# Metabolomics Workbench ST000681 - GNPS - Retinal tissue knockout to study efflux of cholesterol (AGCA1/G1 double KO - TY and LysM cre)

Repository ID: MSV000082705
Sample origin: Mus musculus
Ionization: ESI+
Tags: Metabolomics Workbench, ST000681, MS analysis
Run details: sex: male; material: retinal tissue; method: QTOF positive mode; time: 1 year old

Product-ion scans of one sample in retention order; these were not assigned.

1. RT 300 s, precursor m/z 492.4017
492.4037	23
475.3040	8
468.3909	22
468.3168	11
451.4074	6
451.3633	3
433.4050	3
429.2388	8
427.3446	2
419.2300	4
413.2653	100
392.2869	6
391.2965	2
391.2789	4
363.1700	5
331.3160	2
307.1084	3
301.1434	8
283.1773	8
251.0458	2
102.1283	29
59.0631	9

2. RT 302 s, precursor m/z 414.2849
397.3693	10
383.3531	4
368.4236	100
368.3582	4
368.2910	2
368.2578	8
368.1783	1
365.3394	2
354.3747	47
354.3294	2
354.2533	2
351.2366	6
347.3295	1
337.2248	5
302.1432	4
301.1436	2
284.2953	3
199.9704	1
102.1281	1
88.1134	2

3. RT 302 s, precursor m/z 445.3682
445.3624	8
427.3633	1
414.3954	1
414.3830	1
414.2686	100
397.3696	6
397.2767	2
383.3552	5
368.4243	38
368.3596	1
368.2714	3
368.2194	1
365.3455	2
354.3741	19
351.2408	3
347.3342	3
302.1458	4
301.1436	2
139.0757	2
59.0622	2

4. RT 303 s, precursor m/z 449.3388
449.3355	54
445.3718	6
445.2798	1
445.2401	2
414.3965	1
414.2689	25
397.3602	1
368.4251	9
354.3761	5
59.0634	100

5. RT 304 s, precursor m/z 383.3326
383.3304	29
340.3575	100
340.2239	1
339.2761	1
301.1432	11
149.0231	34
59.0616	1

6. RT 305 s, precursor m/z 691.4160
675.5449	100
675.4698	1
675.4214	6
657.5237	1
478.3887	7
433.3318	9
413.2619	25
391.2857	5
301.1403	10
184.0730	72
149.0233	2
71.0624	1

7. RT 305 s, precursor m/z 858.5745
858.5650	100
855.8167	1
822.5145	28
817.5493	25
808.5154	4
800.5264	2
744.4608	5
722.5336	7
722.4324	1
688.3969	21
675.5414	4
673.5194	31
632.3304	9
623.5030	5
576.2784	5
526.2913	1
470.2217	1
386.1699	1
339.2840	1
219.1735	2
184.0729	1
59.0625	6

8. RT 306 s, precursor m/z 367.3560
352.3579	100
352.2711	3
352.2412	2
352.2267	2
142.1282	1
123.1224	1
89.1164	12
88.1134	35
83.0859	1

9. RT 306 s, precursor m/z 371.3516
367.3589	22
367.2908	4
367.2703	4
367.2430	6
367.2042	2
367.1866	1
352.3572	100
352.2318	5
335.2758	1
322.2979	2
317.3211	1
307.3080	2
280.1138	1
279.1437	1
163.0891	1
149.0223	3
147.0698	3
129.0531	4
101.0621	2
69.0714	1
59.0629	13

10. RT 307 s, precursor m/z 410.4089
393.2832	4
371.3008	6
371.2451	3
371.2005	7
371.1752	3
367.3686	11
367.3482	9
367.2904	3
367.2617	7
367.2428	4
367.1903	3
353.3427	2
352.3584	100
352.3124	4
352.2366	5
259.1977	4
151.0312	2
150.0271	7
149.0232	6
132.1372	8
115.0741	3
59.0626	14

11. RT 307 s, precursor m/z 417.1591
417.1649	34
410.4119	4
410.3835	4
410.3339	9
410.3084	5
410.2842	7
410.2614	6
393.3231	4
371.3228	4
371.1966	6
367.3591	11
367.2312	4
354.3394	5
352.3930	7
352.3574	100
352.2527	5
352.2138	8
151.0289	4
150.0246	5
149.0265	5
147.1176	6
132.1384	4

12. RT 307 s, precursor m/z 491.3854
491.3792	31
417.3278	8
417.2711	8
417.2432	15
417.1664	41
410.4128	5
410.3986	6
410.2978	6
410.2726	7
400.3515	4
393.2836	8
371.3158	4
371.1989	6
367.3687	8
367.3509	4
367.3367	3
367.2618	10
352.3569	100
352.2401	7
147.1149	9
101.1084	4
59.0621	86

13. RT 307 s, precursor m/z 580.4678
491.4406	14
491.3940	49
491.3470	6
491.2296	7
429.2980	19
417.3454	5
417.1619	38
417.1433	13
410.4023	17
410.2809	11
381.3092	8
367.3743	8
367.3538	7
367.2764	7
362.1892	6
353.3420	5
352.3573	100
302.1447	41
301.1394	42
150.0267	7
133.0636	13
59.0625	13

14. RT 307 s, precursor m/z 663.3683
663.3708	64
580.5361	41
580.4993	15
580.4507	29
580.3710	12
580.2957	27
491.3953	38
491.3738	37
491.2890	12
417.3425	13
417.2491	21
417.1613	68
410.3926	9
410.2964	13
410.2738	12
410.2510	9
393.2581	9
367.2397	10
352.3585	100
302.1427	84
301.1414	74
59.0631	44

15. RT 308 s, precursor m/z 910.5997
876.5553	83
852.5532	16
725.5399	100
724.5371	16
723.5342	9
386.2728	2
385.2716	1
184.0736	10

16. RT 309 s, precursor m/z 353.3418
313.3201	1
313.1488	3
313.1345	3
301.1401	100
279.1656	1
205.0856	4
191.0732	1
149.0237	34
74.1001	2

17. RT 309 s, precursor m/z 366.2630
366.2618	5
353.3632	13
353.2782	1
313.1517	2
301.1437	32
279.0968	1
149.0232	4
88.1134	100
88.0795	1

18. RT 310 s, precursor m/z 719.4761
710.5529	2
710.5092	8
710.4245	6
702.4536	7
701.5607	100
678.5270	1
569.4595	2
219.1749	15
184.0733	24

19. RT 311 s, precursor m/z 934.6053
900.5599	20
898.5829	1
898.5377	11
883.5332	13
876.5541	12
852.5557	68
749.4324	4
715.4713	1
701.5568	2
693.3568	2
637.2970	1
623.5055	100
527.2966	2
313.2756	1
184.0730	2

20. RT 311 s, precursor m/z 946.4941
946.4912	52
934.6314	60
934.5708	6
900.5641	21
898.5411	20
883.5427	18
876.5542	28
859.4538	5
852.5558	79
805.4836	4
749.4571	3
749.4189	9
731.4196	3
701.5634	3
693.3661	8
637.3001	4
623.5062	100
531.2160	14
527.3015	6
471.2369	3
415.1747	3
184.0744	4

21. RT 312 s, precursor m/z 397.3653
384.3838	11
384.3334	100
384.2105	17
382.4078	6
382.3033	22
382.2736	11
382.2421	13
367.3457	6
367.3156	7
367.2690	64
349.3524	9
329.3077	14
329.2826	36
329.1995	23
329.1633	20
302.1534	18
301.1469	6
233.1780	17
175.1334	11
157.1029	21
123.1160	7
59.0616	10

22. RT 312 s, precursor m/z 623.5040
623.5101	20
606.4332	2
579.5271	6
579.4745	2
579.4278	5
579.3547	2
579.3080	5
579.2817	4
397.3205	3
397.2972	3
397.2677	2
397.2238	2
384.3405	11
384.2883	2
382.2401	2
367.3090	2
367.2759	7
329.2875	4
329.1993	4
301.1420	100
301.0759	1
59.0616	2

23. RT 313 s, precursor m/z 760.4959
760.5016	19
728.5967	2
728.5247	29
723.5395	100
702.5649	28
701.5707	2
664.4709	23
623.5031	1
619.4713	7
575.5078	5
540.4771	15
433.3401	1
185.0754	2
184.0738	21

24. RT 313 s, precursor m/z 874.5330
874.5426	100
815.4657	9
760.6563	1
760.5866	22
760.5039	17
728.5264	11
723.5384	40
702.5633	24
701.5598	1
691.4705	11
664.4700	10
623.5030	1
619.4744	6
575.5005	5
540.4766	5
385.2753	1
184.0735	7
59.0636	1

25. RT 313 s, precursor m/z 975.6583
975.6708	74
874.5409	100
815.4655	11
760.5930	11
760.5074	6
728.5215	3
723.5438	13
702.5672	9
691.4706	14
664.4724	3
619.4712	3
575.5074	2
59.0633	2

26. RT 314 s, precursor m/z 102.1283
102.1295	100
60.0838	42
60.0478	74
58.0669	2
57.0731	2

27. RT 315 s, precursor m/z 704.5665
599.5045	100
413.2676	6
313.2741	13
203.1776	1
185.0767	1
184.0730	25

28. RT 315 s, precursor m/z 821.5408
821.5488	11
778.5394	100
704.5200	29
599.5021	20
219.1758	4
184.0740	28

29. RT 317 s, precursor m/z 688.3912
632.3333	9
576.2731	4
523.3262	4
523.2617	100
478.4006	20
478.3705	10
393.2978	5
391.2843	42
336.1795	4
279.1611	10
271.1463	6
253.1270	6
219.1756	12
215.0852	16
179.1100	3
167.0346	6
163.1104	10
159.0800	63
159.0208	18
149.0227	34
145.0650	4
131.0845	7

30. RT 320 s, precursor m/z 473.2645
417.3059	1
417.2387	1
417.1558	17
413.2783	1
400.3529	7
361.1006	1
335.1862	2
279.1630	3
279.1156	2
229.0013	2
215.1427	2
209.0791	3
205.0886	4
167.0331	1
161.1312	1
149.0237	100
147.1167	3
147.0295	2
59.0627	14
